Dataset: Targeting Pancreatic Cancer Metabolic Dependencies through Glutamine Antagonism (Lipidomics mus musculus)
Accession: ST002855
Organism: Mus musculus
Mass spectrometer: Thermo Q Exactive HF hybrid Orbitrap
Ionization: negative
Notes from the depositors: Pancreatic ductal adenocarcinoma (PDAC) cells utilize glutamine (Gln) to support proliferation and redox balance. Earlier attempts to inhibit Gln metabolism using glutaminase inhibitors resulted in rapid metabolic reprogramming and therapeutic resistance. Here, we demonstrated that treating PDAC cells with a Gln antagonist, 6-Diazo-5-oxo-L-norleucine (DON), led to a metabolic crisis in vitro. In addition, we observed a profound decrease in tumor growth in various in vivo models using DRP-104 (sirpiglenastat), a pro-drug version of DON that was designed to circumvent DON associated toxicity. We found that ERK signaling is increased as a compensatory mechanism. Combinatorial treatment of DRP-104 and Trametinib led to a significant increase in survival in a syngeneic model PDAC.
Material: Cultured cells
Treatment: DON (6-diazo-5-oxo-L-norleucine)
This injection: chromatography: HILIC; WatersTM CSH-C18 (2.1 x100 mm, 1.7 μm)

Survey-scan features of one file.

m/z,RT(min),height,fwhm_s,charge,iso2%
1051.5730,12.18,2.0e4,8,1,15
508.4732,12.18,2.0e4,9,1,-
922.5801,12.18,2.0e4,9,1,-
908.5644,12.18,1.8e4,9,1,18
945.5252,12.18,1.2e4,9,1,37
843.5523,12.18,1.1e4,9,1,-
1037.5565,12.18,9.5e3,8,1,-
668.4566,12.18,7.7e3,9,-,-
1027.5278,12.18,7.2e3,10,1,-
1007.5154,12.18,6.5e3,8,-,-
775.5499,12.20,2.5e4,10,-,-
972.5441,12.20,1.0e4,9,1,-
931.5537,12.20,9.7e3,9,1,-
990.5674,12.20,7.7e3,9,1,-
744.5190,12.22,1.9e4,9,1,-
802.5024,12.27,1.3e4,8,1,-
762.5660,12.29,5.1e4,12,1,13
824.6022,12.31,5.1e4,9,1,15
800.5817,12.31,1.8e4,17,1,-
876.5054,12.31,9.5e3,12,-,-
816.9971,12.31,9.0e3,9,-,-
792.5325,12.33,6.4e4,10,-,-
819.5508,12.33,6.1e4,10,1,85
966.5668,12.33,6.0e4,10,1,15
980.5826,12.33,3.9e4,10,1,19
874.5350,12.33,3.0e4,10,1,31
854.5222,12.33,2.8e4,13,1,-
952.5516,12.33,2.7e4,10,1,-
875.5659,12.33,2.5e4,9,1,12
647.4660,12.33,2.3e4,14,1,-
870.5481,12.33,2.2e4,10,1,-
794.5301,12.33,1.8e4,12,1,-
1048.5702,12.33,1.8e4,10,1,27
808.5116,12.33,1.5e4,10,1,-
942.5226,12.33,1.3e4,8,-,-
956.5389,12.33,1.2e4,9,1,34
974.5658,12.33,1.2e4,9,1,-
969.5417,12.33,9.9e3,9,1,-
850.4902,12.33,9.6e3,9,-,-
959.5121,12.33,8.8e3,10,1,-
816.1523,12.33,8.7e3,7,1,-
1042.5521,12.33,7.7e3,9,1,-
1051.5453,12.33,7.6e3,10,-,-
1116.5577,12.33,6.9e3,9,1,-
1024.5248,12.33,6.9e3,10,1,-
810.5869,12.33,6.8e3,8,-,-
1056.5691,12.33,6.0e3,8,1,-
1020.5396,12.33,5.9e3,12,-,-
901.5545,12.35,3.0e4,10,1,26
742.5397,12.35,2.6e4,9,1,-
1034.5551,12.35,1.6e4,10,1,-
801.5655,12.35,1.5e4,17,-,-
877.5093,12.35,1.5e4,9,1,-
1130.5728,12.35,1.1e4,8,1,-
983.5590,12.35,1.0e4,10,1,-
1062.5853,12.35,9.8e3,10,1,-
958.5083,12.35,8.8e3,9,-,-
816.1639,12.35,8.7e3,10,1,-
860.5200,12.35,8.6e3,9,-,-
815.5763,12.35,7.9e3,8,-,-
890.5142,12.35,7.8e3,9,1,-
887.5396,12.35,7.3e3,7,1,-
378.1531,12.35,6.4e3,10,-,-
753.4692,12.35,6.1e3,13,-,-
609.9020,12.35,6.0e3,5,-,-
798.5661,12.37,9.2e3,10,-,-
422.9317,12.37,6.2e3,12,-,-
904.5322,12.37,6.1e3,13,1,-
943.5547,12.40,8.8e3,9,1,-
662.4769,12.40,6.1e3,8,-,-
772.5503,12.42,8.8e3,9,-,-
870.5267,12.42,6.1e3,16,1,-
734.5138,12.44,1.2e4,8,1,-
412.9665,12.44,6.4e3,13,-,-
812.5812,12.46,1.7e4,9,1,-
738.5087,12.48,1.5e4,12,1,-
842.5480,12.48,8.3e3,22,-,-
836.5462,12.48,8.1e3,9,1,-
852.5766,12.50,2.4e4,18,1,20
899.5672,12.50,1.7e4,12,1,-
934.5805,12.50,1.4e4,18,1,20
848.5208,12.50,1.1e4,10,1,36
1016.5830,12.50,7.0e3,14,1,-
812.5457,12.53,5.9e4,10,1,15
858.5486,12.53,4.1e4,12,1,-
766.5167,12.53,2.2e4,12,1,-
793.5701,12.53,1.6e4,10,-,-
948.5951,12.53,1.5e4,17,1,16
834.5275,12.53,1.1e4,8,1,-
954.5696,12.53,1.1e4,13,1,-
716.5242,12.53,1.1e4,10,-,-
869.5674,12.53,8.9e3,17,1,-
874.5716,12.53,6.6e3,5,-,-
670.4824,12.53,6.6e3,10,1,-
788.5818,12.55,1.5e4,12,1,-
850.6181,12.55,1.3e4,10,-,-
941.5551,12.55,1.1e4,17,1,-
929.5752,12.55,9.8e3,17,-,-
926.5370,12.55,9.3e3,8,-,-
844.5314,12.55,7.0e3,10,-,-
